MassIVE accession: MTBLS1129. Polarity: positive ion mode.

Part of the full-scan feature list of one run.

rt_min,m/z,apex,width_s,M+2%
8.51,167.994,3.7e3,7,-
8.51,225.195,2.4e3,2,-
8.51,236.070,5.4e3,9,-
8.52,672.538,3.6e3,3,-
8.52,721.650,2.8e3,2,-
8.52,757.549,2.7e3,9,-
8.52,628.511,7.2e3,4,-
8.52,471.333,4.8e3,47,-
8.53,584.489,1.3e4,4,7
8.53,540.462,1.4e4,4,8
8.53,229.142,9.6e3,9,-
8.53,512.428,8.5e3,4,-
8.53,427.303,7.6e3,91,-
8.53,272.156,2.1e3,3,-
8.54,496.435,2.4e3,4,-
8.54,672.547,2.3e3,3,-
8.55,468.406,2.1e3,4,-
8.55,710.515,3.2e3,10,-
8.55,834.596,2.4e3,12,-
8.56,828.550,3.6e3,21,-
8.56,247.167,6.1e3,68,-
8.57,149.081,5.5e3,125,-
8.57,243.941,2.9e3,33,-
8.57,270.279,2.1e3,3,-
8.58,607.391,3.8e3,10,-
8.58,560.408,3.3e3,2,-
8.58,176.117,2.6e3,117,-
8.58,242.282,2.3e3,6,-
8.59,242.285,2.4e3,5,-
8.60,436.343,2.8e3,4,-
8.60,149.023,1.3e4,4,-
8.60,429.241,1.2e4,4,10
8.60,413.632,6.0e3,2,-
8.60,121.028,4.3e3,4,-
8.60,167.033,4.2e3,4,-
8.60,397.289,2.6e3,3,-
8.61,133.066,2.0e3,4,-
8.62,164.118,3.7e3,74,-
8.62,638.606,3.5e3,4,-
8.64,220.026,6.1e3,3,-
8.64,353.143,2.4e3,64,-
8.64,174.101,2.2e3,86,-
8.65,757.558,2.3e3,10,-
8.66,401.340,8.3e3,3,-
8.66,220.023,6.0e3,17,-
8.66,158.154,2.7e3,111,-
8.66,270.279,3.7e3,9,-
8.66,171.149,2.3e3,32,-
8.67,538.341,4.8e3,17,-
8.67,320.146,2.1e3,19,-
8.67,459.302,1.3e4,3,-
8.67,481.283,6.1e3,3,-
8.67,185.115,6.0e3,168,-
8.67,248.055,4.4e3,50,-
8.67,306.133,2.3e3,26,-
8.67,613.480,2.1e3,8,-
8.68,504.358,9.0e3,3,7
8.68,403.239,5.3e3,3,-
8.68,347.175,2.6e3,3,-
8.69,504.363,9.1e3,4,7
8.70,220.026,6.2e3,3,-
8.71,134.119,2.1e3,2,-
8.72,230.141,3.2e3,3,-
8.72,204.122,2.5e3,7,-
8.73,239.149,2.1e3,3,-
8.74,245.099,3.1e3,36,-
8.74,149.081,5.5e3,115,-
8.75,166.106,8.3e3,77,-
8.75,110.071,6.2e3,174,-
8.75,242.282,2.1e3,15,-
8.76,175.097,2.4e3,55,-
8.77,321.313,4.5e3,4,-
8.77,639.497,2.1e3,7,-
8.78,280.095,3.9e3,1,-
8.82,830.565,3.3e3,10,-
8.86,236.070,3.4e3,3,-
8.87,354.280,3.1e3,3,-
8.87,218.151,2.2e3,2,-
8.87,804.550,1.3e4,11,-
8.87,419.314,6.5e3,7,-
8.87,442.298,3.8e3,3,-
8.88,441.297,1.4e4,7,5
8.91,229.142,8.1e3,4,-
8.92,586.520,2.9e3,7,-
8.92,147.928,2.9e3,3,-
8.92,546.526,2.7e3,7,-
8.96,522.515,3.6e3,8,-
8.97,280.095,3.1e3,2,-
8.97,245.102,2.5e3,3,-
8.98,230.141,2.9e3,7,-
8.98,502.499,2.5e3,8,-
9.00,332.334,1.2e4,2,-
9.00,312.326,1.0e4,1,-
9.00,310.312,8.9e3,1,-
9.00,280.095,7.6e3,10,-
9.00,264.268,6.0e3,2,-
9.00,316.932,4.3e3,1,-
9.00,132.054,4.0e3,2,-
9.01,133.074,2.4e3,31,-
9.02,425.215,1.0e4,55,-
9.02,220.023,6.3e3,51,-
9.02,109.075,6.1e3,148,-
9.02,248.055,3.9e3,23,-
9.02,226.157,3.8e3,26,-
9.02,235.043,3.3e3,118,-
9.02,175.097,2.5e3,66,-
9.02,229.139,1.0e4,45,-
9.02,149.931,3.6e3,100,-
9.02,171.151,2.2e3,5,-
9.03,217.104,1.3e4,57,-
9.04,426.218,2.2e3,41,-
9.04,139.096,2.6e3,53,-
9.06,455.312,6.8e3,7,-
9.06,218.151,2.2e3,3,-
9.07,147.931,3.9e3,81,-
9.07,433.330,3.0e3,8,-
9.08,204.124,2.3e3,55,-
9.08,247.167,2.3e3,21,-
9.11,354.283,3.0e3,11,-
9.12,810.591,2.6e3,4,-
9.18,270.279,5.4e3,25,-
9.18,120.101,3.2e3,70,-
9.18,577.411,2.7e3,5,-
9.19,472.362,2.7e3,18,-
9.21,807.575,2.3e3,5,-
9.22,494.313,3.3e3,2,-
9.23,784.581,7.9e3,28,-
9.23,230.138,2.6e3,4,-
9.24,807.564,2.6e3,12,-
9.26,806.564,5.5e3,43,-
9.26,354.286,2.4e3,17,-
9.27,102.091,4.4e3,18,-
9.28,807.569,2.4e3,37,-
9.30,218.151,2.1e3,3,-
9.32,236.073,4.0e3,14,-
9.33,147.932,2.2e3,15,-
9.35,236.070,3.8e3,2,-
9.35,147.928,2.2e3,3,-
9.37,759.571,6.0e3,36,-
9.38,236.073,3.8e3,7,-
9.41,270.279,2.7e3,8,-
9.45,236.070,3.7e3,3,-
9.45,428.339,2.3e3,3,-
9.46,229.142,8.2e3,3,-
9.50,209.202,1.5e4,1,-
9.50,332.333,1.0e4,2,-
9.50,312.327,7.9e3,1,-
9.50,310.312,6.9e3,1,-
9.50,393.213,6.5e3,2,-
9.50,316.933,4.7e3,3,-
9.50,382.315,2.9e3,1,-
9.50,92.038,2.3e3,2,-
9.51,780.550,1.4e4,40,-
9.51,136.021,5.0e3,171,-
9.51,472.360,2.6e3,8,-
9.52,760.581,1.1e4,48,-
9.52,218.151,2.3e3,4,-
9.54,236.070,4.5e3,2,-
9.57,540.534,3.3e3,7,-
9.57,562.517,2.3e3,6,-
9.58,553.387,2.1e3,3,-
9.60,431.349,2.3e3,5,-
9.61,236.070,3.8e3,3,-
9.62,230.141,2.8e3,12,-
9.63,247.167,2.4e3,15,-
9.64,533.390,2.6e3,5,-
9.68,559.516,2.2e3,11,-
9.73,164.120,3.0e3,3,-
9.74,230.138,2.8e3,2,-
9.74,354.282,2.2e3,10,-
9.76,230.141,2.8e3,2,-
9.76,218.151,2.6e3,12,-
9.77,786.598,5.7e3,51,-
9.78,236.073,4.4e3,13,-
9.79,538.348,2.9e3,4,-
9.81,808.580,6.6e3,50,-
9.85,809.584,3.2e3,49,27
9.86,218.151,2.5e3,7,-
9.89,204.122,2.2e3,19,-
9.90,280.098,2.6e3,3,-
9.91,415.357,2.9e3,4,-
9.91,416.364,1.0e4,5,5
9.91,431.349,2.1e3,4,-
9.92,236.073,4.5e3,4,-
9.94,472.363,3.4e3,44,-
9.94,738.546,2.3e3,5,14
9.95,354.282,2.3e3,11,-
9.95,218.148,2.5e3,3,-
9.95,516.389,2.1e3,26,-
9.96,236.070,4.8e3,4,-
9.97,810.592,2.4e3,12,-
9.97,759.575,2.2e3,3,-
9.98,245.099,3.1e3,52,-
9.99,620.435,6.5e3,49,-
10.00,338.343,1.1e4,1,-
10.00,312.327,1.1e4,2,-
10.00,393.212,8.0e3,2,-
10.00,141.000,6.4e3,1,-
10.00,310.310,6.2e3,1,-
10.00,382.314,3.8e3,2,-
10.00,167.992,3.6e3,1,-
10.00,225.197,2.6e3,2,-
10.00,318.927,2.2e3,1,-
10.01,229.139,1.1e4,40,-
10.01,220.023,6.3e3,45,-
10.01,236.073,6.0e3,6,-
10.01,359.240,5.0e3,9,-
10.01,248.055,4.2e3,66,-
10.01,218.151,3.0e3,11,-
10.01,582.368,2.5e3,70,-
10.01,759.567,2.3e3,3,-
10.01,217.104,1.4e4,87,-
10.02,139.097,3.0e3,90,-
10.03,538.340,3.5e3,47,-
10.03,533.386,3.1e3,36,-
10.03,271.188,2.0e3,26,-
10.07,808.587,6.1e3,2,-
10.07,621.440,2.3e3,40,-
10.07,147.090,2.1e3,58,-
10.08,406.264,4.0e3,65,-
10.09,641.512,4.7e3,7,-
10.12,220.026,5.7e3,5,-
10.14,577.410,2.7e3,7,-
10.14,577.417,2.7e3,4,-
10.16,280.095,2.9e3,29,-
10.17,174.101,2.1e3,74,-
10.18,558.483,4.5e3,4,-
10.18,518.491,2.5e3,5,-
10.21,245.099,3.2e3,28,-
10.21,810.591,2.1e3,5,-
10.22,615.496,3.5e3,8,-
10.22,354.282,2.2e3,25,-
10.24,429.372,1.5e4,3,-
10.24,430.378,1.4e4,4,4
10.28,230.141,2.9e3,2,-
10.29,230.144,2.6e3,4,-
10.32,182.985,3.5e3,2,-
10.33,139.988,1.1e4,2,-
10.33,141.958,5.8e3,2,-
10.33,184.984,4.4e3,2,-
10.33,128.951,2.8e3,2,-
10.33,90.507,2.1e3,2,-
10.35,220.023,4.8e3,3,-
10.36,185.114,7.3e3,87,-
10.37,230.141,2.6e3,2,-
10.42,230.144,3.1e3,6,-
10.43,229.139,9.7e3,12,-
10.43,247.167,4.3e3,51,-
10.44,218.151,3.0e3,18,-
10.46,236.073,5.6e3,24,-
10.48,220.023,5.6e3,7,11
10.49,167.154,4.2e3,2,-
10.49,312.151,2.3e3,4,-
10.50,123.091,1.4e4,142,-
10.50,164.117,4.6e3,65,-
10.50,162.102,4.5e3,171,-
10.50,137.107,4.2e3,142,-
10.50,152.118,3.6e3,12,-
10.50,176.118,3.1e3,13,-
10.50,280.096,7.2e3,1,-
10.50,310.311,7.0e3,2,-
10.50,141.000,6.9e3,1,-
10.50,312.327,6.8e3,3,-
10.50,393.212,6.5e3,2,-
10.50,167.993,5.3e3,2,-
10.50,225.197,2.7e3,1,-
10.50,122.096,2.1e3,6,-
10.51,138.103,1.1e4,13,-
10.51,150.102,7.8e3,14,-
10.51,230.138,4.9e3,6,-
10.51,190.107,3.7e3,126,-
10.51,133.074,2.2e3,46,-
10.51,100.112,4.8e3,77,-
10.52,166.107,1.3e4,15,-
10.53,97.076,6.4e3,113,-
10.53,126.067,2.6e3,22,-
10.54,218.151,3.7e3,2,-
10.55,724.569,2.5e3,4,-
10.55,642.582,2.2e3,2,-
10.58,614.547,1.2e4,4,-
10.58,236.073,1.1e4,2,-
10.58,269.227,3.3e3,4,-
10.58,337.103,2.6e3,3,-
10.58,663.492,2.4e3,3,-
10.58,333.151,2.3e3,15,-
10.58,437.193,1.3e4,4,5
10.58,907.771,1.3e4,3,-
10.58,406.328,1.0e4,3,-
10.58,359.240,9.0e3,3,-
10.58,326.875,7.8e3,3,-
10.58,229.142,6.9e3,3,-
10.58,301.076,5.6e3,3,-
10.58,441.297,5.1e3,2,-
10.58,218.151,5.0e3,1,-
10.58,425.215,4.8e3,2,-
10.58,855.738,3.8e3,3,-
10.58,561.412,3.3e3,3,-
10.58,482.361,3.3e3,3,-
10.58,693.541,3.1e3,2,-
10.58,243.941,2.8e3,3,-
10.58,316.929,2.8e3,3,-
10.58,149.931,2.7e3,2,-
10.58,517.388,2.7e3,4,-
10.58,605.439,2.7e3,3,-
10.58,455.313,2.6e3,3,-
10.58,649.467,2.2e3,3,-
10.58,910.786,2.2e3,2,-
10.58,62.931,2.2e3,2,-
10.58,318.926,2.1e3,2,-
10.59,217.104,1.2e4,3,-
10.59,713.442,1.0e4,2,-
10.59,121.966,9.9e3,1,-
10.59,189.114,6.8e3,19,-
10.59,254.141,6.4e3,2,-
10.59,447.903,5.6e3,2,-
10.59,123.963,4.5e3,2,-
10.59,177.113,4.0e3,16,-
10.59,191.128,3.7e3,9,-
10.59,583.877,2.1e3,2,-
10.59,524.274,1.4e4,1,-
10.59,148.086,1.0e4,3,-
10.59,620.437,9.7e3,1,-
10.59,664.462,7.2e3,1,-
10.59,206.139,4.9e3,2,-
10.59,213.114,4.9e3,4,-
10.59,207.124,4.6e3,3,-
10.60,721.477,1.5e4,2,-
10.60,311.087,1.2e4,1,-
10.60,860.602,1.2e4,1,-
10.60,856.573,1.1e4,2,-
10.60,291.889,1.1e4,2,-
10.60,749.512,1.0e4,2,-
10.60,163.098,9.2e3,7,-
10.60,747.488,8.1e3,2,-
10.60,884.599,7.8e3,1,-
10.60,866.518,5.0e3,2,-
10.60,776.551,1.4e4,2,-
10.60,268.060,1.3e4,1,-
10.60,793.564,1.0e4,2,-
10.60,328.896,9.3e3,2,-
10.60,767.554,9.1e3,2,-
10.60,894.542,8.1e3,1,-
10.60,391.276,6.0e3,2,-
10.60,544.337,6.0e3,2,-
10.60,802.523,6.0e3,3,-
10.60,845.535,5.9e3,1,-
10.60,738.530,4.4e3,2,-
10.61,343.193,1.5e4,2,-
10.61,395.757,1.5e4,2,-
10.61,763.608,1.5e4,2,-
10.61,394.749,1.5e4,2,-
10.61,425.785,1.4e4,2,-
10.61,386.761,1.4e4,2,-
10.61,331.843,1.3e4,2,-
10.61,405.790,1.3e4,2,-
10.61,362.237,1.3e4,1,-
10.61,321.210,1.3e4,2,-
10.61,383.755,1.2e4,2,-
10.61,372.271,1.1e4,2,-
10.61,404.787,1.1e4,2,-
10.61,361.271,1.1e4,2,-
10.61,364.259,1.1e4,2,-
10.61,477.757,1.0e4,2,-
10.61,764.057,1.0e4,1,-
10.61,380.271,9.1e3,2,-
10.61,360.849,9.1e3,3,-
10.61,797.630,9.0e3,1,-
10.61,339.288,7.8e3,2,-
10.61,423.768,7.4e3,2,-
10.61,216.950,7.1e3,2,-
10.61,223.990,7.1e3,6,-
10.61,199.951,6.7e3,2,-
10.61,360.220,6.5e3,2,-
10.61,445.824,6.4e3,1,-
10.61,771.613,6.0e3,2,-
10.61,512.821,5.8e3,2,-
10.61,377.739,5.8e3,2,-
10.61,822.643,5.8e3,2,-
10.61,625.517,5.8e3,3,-
10.61,736.590,5.4e3,2,-
10.61,372.870,5.2e3,10,-
10.61,357.301,4.9e3,1,-
10.61,435.310,4.8e3,3,-
10.61,401.873,4.8e3,2,-
10.61,486.742,4.4e3,2,-
10.61,492.344,3.7e3,1,-
10.61,763.449,3.7e3,2,-
10.61,609.525,3.4e3,2,-
10.61,295.169,2.9e3,3,-
10.61,242.913,1.5e4,4,-
10.61,577.516,1.5e4,3,-
10.61,601.518,1.2e4,2,-
10.61,370.748,1.1e4,2,-
10.61,392.288,1.0e4,2,-
10.61,605.546,8.9e3,2,-
10.61,265.900,8.3e3,3,-
10.61,928.492,7.7e3,1,-
10.61,306.893,7.6e3,5,-
10.61,599.502,5.9e3,3,-
10.61,476.308,5.7e3,3,-
